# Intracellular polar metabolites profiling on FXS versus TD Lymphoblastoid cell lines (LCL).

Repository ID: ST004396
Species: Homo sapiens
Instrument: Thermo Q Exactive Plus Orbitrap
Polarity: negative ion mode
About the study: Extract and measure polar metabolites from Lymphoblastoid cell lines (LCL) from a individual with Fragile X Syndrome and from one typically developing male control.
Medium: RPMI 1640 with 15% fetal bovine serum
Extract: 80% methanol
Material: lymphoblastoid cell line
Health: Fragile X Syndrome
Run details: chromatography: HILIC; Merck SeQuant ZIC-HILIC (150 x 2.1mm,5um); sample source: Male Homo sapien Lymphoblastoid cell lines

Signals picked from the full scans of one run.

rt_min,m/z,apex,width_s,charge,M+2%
3.75,193.123,3.7e4,33,-,-
3.77,85.028,3.3e5,28,-,-
3.77,213.043,7.2e4,14,-,-
3.77,123.066,4.5e4,6,-,-
3.80,162.959,1.1e5,70,-,-
3.80,155.070,1.1e5,16,-,-
3.82,228.932,7.4e4,52,-,-
3.82,191.082,6.5e4,22,-,-
3.82,177.022,3.9e4,16,-,-
3.85,136.039,3.7e4,16,-,-
3.87,244.906,3.8e4,36,-,-
3.89,80.964,2.9e5,17,-,-
3.89,172.957,6.2e4,52,-,-
3.89,146.965,4.7e4,22,-,-
3.89,151.039,4.2e4,48,-,-
3.89,101.034,3.7e4,12,-,-
3.92,176.046,1.1e5,27,-,-
3.92,194.905,9.3e4,62,-,-
3.92,219.175,3.7e4,16,-,-
3.94,127.039,5.0e4,72,-,-
3.94,139.974,3.9e4,12,-,-
3.97,95.979,5.8e4,124,-,-
3.97,120.995,4.7e4,20,-,-
3.97,126.904,4.5e4,67,-,-
3.97,139.014,4.0e4,23,-,-
3.97,142.050,3.9e4,42,-,-
3.97,122.019,3.9e4,16,-,-
3.97,144.974,3.7e4,25,-,-
3.99,136.990,1.7e5,12,-,-
3.99,179.034,4.4e4,16,-,-
3.99,252.088,4.1e4,16,1,-
4.02,149.054,4.5e4,35,-,-
4.02,229.144,3.7e4,36,-,-
4.04,109.003,5.1e4,10,-,-
4.04,164.065,4.6e4,12,-,-
4.06,326.066,5.6e4,11,-,-
4.06,305.079,5.0e4,7,-,-
4.06,186.040,4.4e4,13,-,-
4.09,115.039,2.9e5,19,-,-
4.09,138.066,2.3e5,6,-,-
4.09,76.003,1.6e5,29,-,-
4.09,192.033,1.5e5,16,-,-
4.09,136.862,7.9e4,48,-,-
4.09,79.954,5.3e4,11,-,-
4.09,136.014,4.9e4,14,-,-
4.09,149.035,4.9e4,13,-,-
4.09,172.070,4.8e4,9,-,-
4.09,180.041,4.8e4,12,-,-
4.09,95.060,4.6e4,6,-,-
4.09,162.022,4.6e4,19,-,-
4.09,121.059,4.0e4,23,-,-
4.09,215.057,3.9e4,6,-,-
4.09,124.014,3.9e4,7,-,-
4.09,135.970,3.7e4,9,-,-
4.11,80.964,2.9e5,7,-,-
4.11,218.068,5.9e4,13,-,-
4.11,139.075,4.6e4,22,-,-
4.11,187.073,4.5e4,7,-,-
4.11,156.066,4.0e4,10,-,-
4.16,289.102,5.3e4,20,-,-
4.16,83.012,4.1e4,55,-,-
4.16,333.092,3.7e4,7,-,-
4.18,260.094,1.9e5,28,-,-
4.21,163.039,3.3e5,14,-,-
4.21,138.066,1.8e5,6,-,-
4.21,107.036,9.4e4,7,-,-
4.21,137.023,3.8e4,26,-,-
4.21,320.027,4.9e4,17,-,-
4.23,79.955,1.5e5,9,-,-
4.23,213.077,6.3e4,30,-,-
4.23,443.205,1.9e5,14,-,-
4.23,304.084,1.4e5,26,-,-
4.25,149.046,3.3e5,7,-,-
4.25,210.078,2.0e5,9,-,-
4.25,184.062,2.0e5,17,-,-
4.25,225.089,1.9e5,7,1,-
4.25,162.078,1.5e5,9,-,-
4.25,117.020,1.5e5,7,-,-
4.25,228.089,1.3e5,3,-,-
4.25,204.088,1.3e5,9,-,-
4.25,159.030,1.2e5,17,-,-
4.25,151.062,1.1e5,6,-,-
4.25,147.030,1.0e5,16,-,-
4.25,237.089,1.0e5,6,1,-
4.25,169.051,1.0e5,7,-,-
4.25,201.088,9.7e4,16,-,-
4.25,239.105,9.6e4,7,-,-
4.25,241.084,9.4e4,3,-,-
4.25,162.030,8.8e4,19,-,-
4.25,242.105,8.7e4,3,-,-
4.25,243.100,8.5e4,7,-,-
4.25,155.035,8.1e4,16,-,-
4.25,431.189,7.9e4,27,-,-
4.25,218.068,7.7e4,6,-,-
4.25,232.084,7.6e4,6,-,-
4.25,251.105,7.5e4,4,-,-
4.25,219.088,7.3e4,7,-,-
4.25,230.104,7.2e4,3,-,-
4.25,141.066,7.2e4,11,-,-
4.25,168.041,7.0e4,11,-,-
4.25,108.032,6.6e4,17,-,-
4.25,176.057,6.5e4,6,-,-
4.25,187.073,6.2e4,7,-,-
4.25,94.040,6.2e4,13,-,-
4.25,283.097,6.1e4,23,-,-
4.25,227.105,5.9e4,3,-,-
4.25,226.073,5.9e4,7,-,-
4.25,148.062,5.9e4,19,-,-
4.25,240.089,5.6e4,6,-,-
4.25,217.072,5.5e4,6,-,-
4.25,172.051,5.5e4,6,-,-
4.25,155.045,5.1e4,7,-,-
4.25,139.014,5.1e4,23,-,-
4.25,183.138,5.1e4,6,-,-
4.25,244.084,5.0e4,7,-,-
4.25,222.078,5.0e4,4,-,-
4.25,394.067,4.9e4,18,-,-
4.25,197.082,4.8e4,7,-,-
4.25,149.054,4.4e4,17,-,-
4.25,207.088,4.4e4,10,-,-
4.25,159.102,4.3e4,14,-,-
4.25,227.068,4.3e4,4,-,-
4.25,267.100,4.2e4,6,-,-
4.25,256.085,4.2e4,3,-,-
4.25,238.085,4.2e4,4,-,-
4.25,190.062,4.2e4,7,-,-
4.25,122.071,4.1e4,7,-,-
4.25,217.108,4.0e4,14,-,-
4.25,246.099,4.0e4,17,-,-
4.25,156.066,3.9e4,17,-,-
4.25,264.100,3.8e4,6,-,-
4.26,464.195,6.7e4,24,-,-
4.28,220.112,1.9e5,16,-,-
4.28,220.078,4.5e4,6,-,-
4.28,108.044,4.3e4,21,-,-
4.28,220.134,4.1e4,13,-,-
4.28,151.075,3.8e4,16,-,-
4.28,444.209,3.7e4,17,-,-
4.30,160.061,1.6e5,17,-,-
4.30,220.086,9.7e4,16,-,-
4.30,123.901,5.7e4,14,-,-
4.30,183.102,5.4e4,82,-,-
4.30,182.963,5.1e4,20,-,-
4.30,220.207,4.7e4,9,-,-
4.33,220.090,1.8e5,23,-,-
4.33,222.105,1.8e5,17,-,-
4.33,220.112,1.5e5,7,-,-
4.33,220.116,7.7e4,3,-,-
4.33,225.795,5.3e4,20,-,-
4.33,125.023,5.1e4,26,-,-
4.33,88.003,3.9e4,11,-,-
4.33,185.111,3.8e4,46,-,-
4.33,137.023,3.8e4,9,-,-
4.35,108.019,3.5e5,16,-,-
4.35,94.003,2.9e5,9,-,-
4.35,111.055,2.4e5,49,-,-
4.35,76.003,1.8e5,9,-,-
4.35,79.955,1.4e5,7,-,-
4.35,104.024,1.2e5,6,-,-
4.35,76.987,1.1e5,16,-,-
4.35,177.041,1.1e5,9,-,-
4.35,97.003,1.0e5,11,-,-
4.35,115.014,1.0e5,17,-,-
4.35,151.061,9.9e4,7,-,-
4.35,98.035,9.7e4,17,-,-
4.35,100.998,8.3e4,6,-,-
4.35,109.003,8.2e4,9,-,-
4.35,176.057,8.2e4,9,-,-
4.35,84.019,8.0e4,6,-,-
4.35,132.029,8.0e4,10,-,-
4.35,180.077,7.0e4,7,-,-
4.35,218.068,7.0e4,9,-,-
4.35,220.083,6.6e4,5,-,-
4.35,141.029,6.1e4,9,-,-
4.35,149.035,6.1e4,11,-,-
4.35,189.041,5.8e4,19,-,-
4.35,240.100,4.0e4,6,-,-
4.35,155.070,3.8e4,7,-,-
4.35,503.185,3.7e4,26,-,-
4.35,144.974,3.7e4,10,-,-
4.35,463.192,3.3e5,24,-,-
4.37,221.800,5.3e4,20,-,-
4.37,145.086,4.0e4,24,-,-
4.40,440.216,1.7e5,14,-,-
4.40,155.001,1.1e5,13,-,-
4.42,80.964,3.1e5,10,-,-
4.42,134.046,1.1e5,44,-,-
4.42,229.084,8.5e4,3,-,-
4.42,180.041,7.8e4,24,-,-
4.42,230.068,5.7e4,4,-,-
4.42,219.101,5.2e4,16,-,-
4.42,143.034,5.1e4,11,-,-
4.42,122.071,4.9e4,6,-,-
4.42,400.055,4.0e4,22,-,-
4.45,146.081,1.4e5,17,-,-
4.45,445.200,7.0e4,13,1,-
4.45,456.236,5.6e4,20,1,-
4.45,144.029,4.9e4,13,-,-
4.45,244.100,3.7e4,10,-,-
4.47,322.077,1.0e5,18,1,-
4.47,124.006,7.5e4,14,-,-
4.47,133.065,3.7e4,7,-,-
4.49,281.099,2.6e5,20,-,-
4.49,461.194,6.5e4,11,1,-
4.49,136.862,4.4e4,7,-,-
4.49,305.079,3.8e4,13,-,-
4.52,243.081,4.2e4,17,-,-
4.52,157.115,3.9e4,6,-,-
4.52,137.023,3.9e4,17,-,-
4.54,192.041,1.3e5,14,-,-
4.54,308.116,7.3e4,20,-,-
4.54,203.057,7.1e4,36,-,-
4.54,100.998,7.0e4,22,-,-
4.54,196.072,5.3e4,22,-,-
4.54,141.066,4.6e4,9,-,-
4.54,95.060,4.5e4,16,-,-
4.54,106.036,4.5e4,7,-,-
4.54,149.054,4.5e4,19,-,-
4.54,229.134,4.0e4,24,-,-
4.54,126.030,3.7e4,7,-,-
4.57,240.085,1.3e5,13,-,-
4.57,228.126,7.8e4,20,-,-
4.57,137.096,4.8e4,24,-,-
4.57,199.133,4.7e4,22,-,-
4.59,307.112,3.7e5,22,-,-
4.59,318.029,1.1e5,16,-,-
4.59,302.065,8.8e4,9,-,-
4.59,129.018,5.3e4,58,-,-
4.59,141.029,5.2e4,7,-,-
4.59,190.061,3.7e4,9,-,-
4.61,88.039,2.4e5,49,-,-
4.61,220.107,6.1e4,5,-,-
4.61,126.904,4.5e4,12,-,-
4.61,139.974,4.4e4,13,-,-
4.64,84.950,2.7e5,10,-,-
4.64,137.046,8.2e4,16,-,-
4.64,185.118,6.9e4,16,-,-
4.64,149.035,5.5e4,14,-,-
4.64,148.006,5.0e4,10,-,-
4.64,201.089,4.9e4,13,-,-
4.64,217.073,4.7e4,11,-,-
4.64,219.088,4.6e4,6,-,-
4.64,158.054,4.5e4,6,-,-
4.64,304.062,4.3e4,9,-,-
4.64,182.046,4.0e4,6,-,-
4.66,343.090,1.2e5,20,-,-
4.66,162.030,7.2e4,30,-,-
4.66,142.040,5.9e4,13,-,-
4.66,118.003,5.2e4,7,-,-
4.66,180.077,4.5e4,22,-,-
4.66,215.128,4.3e4,29,-,-
4.66,126.030,4.0e4,6,-,-
4.68,562.184,8.4e4,14,1,-
4.68,168.013,8.2e4,13,-,-
4.68,343.101,4.9e4,19,-,-
4.71,167.020,8.4e4,16,-,-
4.71,155.035,7.1e4,14,-,-
4.71,173.117,4.5e4,46,-,-
4.71,199.097,4.3e4,9,-,-
4.71,151.075,4.1e4,10,-,-
4.71,122.966,3.8e4,17,-,-
4.71,317.093,3.9e4,22,-,-
4.73,190.072,2.5e5,24,-,-
4.73,365.055,1.1e5,19,-,-
4.73,144.066,1.1e5,22,-,-
4.73,254.084,4.9e4,17,-,-
4.73,92.032,4.9e4,20,-,-
4.73,139.014,4.4e4,14,-,-
4.73,226.084,3.8e4,4,-,-
4.76,255.086,9.2e4,17,-,-
4.76,141.127,8.8e4,241,-,-
4.76,687.153,5.7e4,13,1,-
4.76,198.024,5.5e4,14,-,-
4.78,343.094,1.4e5,19,-,-
4.78,331.068,1.0e5,16,-,-
4.78,255.092,6.1e4,20,-,-
4.78,346.082,5.3e4,20,-,-
4.78,94.989,4.8e4,12,-,-
4.78,405.047,4.5e4,20,1,-
4.78,258.080,5.1e4,16,-,-
4.80,122.028,3.8e4,10,-,-
4.83,142.050,1.5e5,17,-,-
4.83,141.029,5.8e4,20,-,-
4.83,143.035,5.4e4,26,-,-
4.83,134.864,5.2e4,9,-,-
4.83,213.077,4.6e4,27,-,-
4.83,109.003,4.4e4,9,-,-
4.83,148.061,4.3e4,24,-,-
4.83,359.068,4.1e4,14,-,-
4.83,240.100,3.9e4,4,-,-
4.85,178.017,1.4e5,14,-,-
4.85,194.905,1.3e5,40,-,-
4.85,120.995,7.7e4,13,-,-
4.85,124.039,6.1e4,180,-,-
4.88,126.904,4.8e4,22,-,-
4.90,182.963,3.7e4,7,-,-
4.95,87.044,3.1e5,159,-,-
4.95,146.035,2.2e5,24,-,-
4.95,146.054,1.5e5,39,-,-
4.95,204.089,9.4e4,23,-,-
4.95,159.030,9.4e4,12,-,-
4.95,199.073,7.9e4,42,-,-
4.95,142.040,7.8e4,7,-,-
4.95,185.046,7.1e4,13,-,-
4.95,94.040,6.5e4,19,-,-
4.95,149.035,6.4e4,9,-,-
4.95,172.070,6.1e4,26,-,-
4.95,122.031,5.6e4,40,-,-
4.95,106.036,5.4e4,9,-,-
4.95,141.066,5.3e4,12,-,-
4.95,190.062,4.9e4,9,-,-
4.95,172.051,4.9e4,7,-,-
4.95,158.054,4.8e4,13,-,-
4.95,207.088,4.8e4,7,-,-
4.95,219.088,4.7e4,20,-,-
4.95,183.138,4.7e4,23,-,-
4.95,118.003,4.5e4,9,-,-
4.95,108.044,4.3e4,17,-,-
4.95,227.068,4.2e4,4,-,-
4.95,137.023,4.0e4,16,-,-
4.95,170.046,3.7e4,6,-,-
5.00,170.996,1.9e5,37,-,-
5.00,135.065,1.8e5,13,-,-
5.00,172.957,1.5e5,23,-,-
5.00,112.003,4.8e4,16,-,-
5.02,89.012,8.9e4,13,-,-
5.02,117.927,5.7e4,29,-,-
5.02,199.097,4.4e4,17,-,-
5.04,89.031,1.2e5,6,-,-
5.04,180.033,8.7e4,22,-,-
5.04,95.979,8.0e4,50,-,-
5.04,144.110,5.6e4,9,-,-
5.04,141.055,4.2e4,16,-,-
5.04,204.913,4.1e4,20,-,-
5.04,164.034,4.0e4,12,-,-
5.07,108.038,2.0e5,55,-,-
5.07,158.046,1.7e5,14,-,-
5.07,174.078,1.5e5,7,-,-
5.07,228.089,1.2e5,4,-,-
5.07,205.072,1.2e5,40,-,-
5.07,193.072,1.1e5,12,-,-
5.07,147.030,1.1e5,39,-,-
5.07,243.100,1.0e5,3,-,-
5.07,252.101,7.5e4,4,-,-
5.07,148.061,6.8e4,10,-,-
5.07,251.105,6.5e4,6,-,-
5.07,134.864,6.2e4,7,-,-
5.07,201.089,6.2e4,7,-,-
5.07,165.018,5.1e4,26,-,-
5.07,184.967,4.9e4,12,-,-
5.07,269.116,4.3e4,6,-,-
5.07,222.078,4.2e4,4,-,-
5.07,234.063,3.7e4,4,-,-
5.09,82.040,3.5e5,39,-,-
5.09,72.008,8.1e4,173,-,-
5.09,99.080,7.6e4,253,-,-
5.09,189.057,7.1e4,9,-,-
5.09,168.041,6.9e4,22,-,-
5.09,189.041,5.1e4,17,-,-
5.09,168.049,4.9e4,42,-,-
5.12,162.959,1.9e5,37,-,-
5.12,116.034,1.8e5,22,-,-
5.12,228.932,1.1e5,29,-,-
5.12,258.079,8.7e4,9,1,-
5.12,287.990,6.6e4,10,-,-
5.12,146.024,5.3e4,73,-,-
5.12,227.092,5.2e4,29,-,-
5.14,138.066,2.8e5,56,-,-
5.14,270.976,1.3e5,10,-,-
5.14,80.010,1.1e5,57,-,-
5.14,179.056,1.0e5,37,-,-
5.14,192.997,9.1e4,11,-,-
5.14,122.966,7.2e4,22,-,-
5.14,219.033,6.1e4,7,-,-
5.14,282.111,5.1e4,4,-,-
5.14,139.006,4.9e4,10,-,-
5.14,234.099,3.8e4,4,-,-
5.16,288.986,2.7e5,11,-,-
5.16,226.083,9.3e4,14,-,-
5.16,216.039,5.9e4,6,-,-
5.16,244.906,5.6e4,20,-,-
5.19,115.020,1.6e5,14,-,-
5.19,88.616,1.4e5,10,-,-
5.19,72.992,9.5e4,20,-,-
5.19,167.071,5.0e4,6,-,-
5.19,261.024,4.9e4,10,-,-
5.19,312.011,4.7e4,25,-,-
5.19,126.018,4.6e4,7,-,-
5.19,159.102,4.1e4,7,-,-
5.21,146.965,3.6e5,4,-,-
5.21,71.012,3.0e5,43,-,-
5.21,89.433,1.2e5,14,-,-
5.21,127.014,5.1e4,7,-,-
5.24,206.046,9.3e4,32,-,-
5.24,130.050,8.5e4,6,-,-
5.24,235.953,8.0e4,6,-,-
5.24,144.110,7.4e4,23,-,-
5.24,180.957,6.1e4,23,-,-
5.24,99.044,6.0e4,22,-,-
5.24,283.164,3.8e4,7,-,-
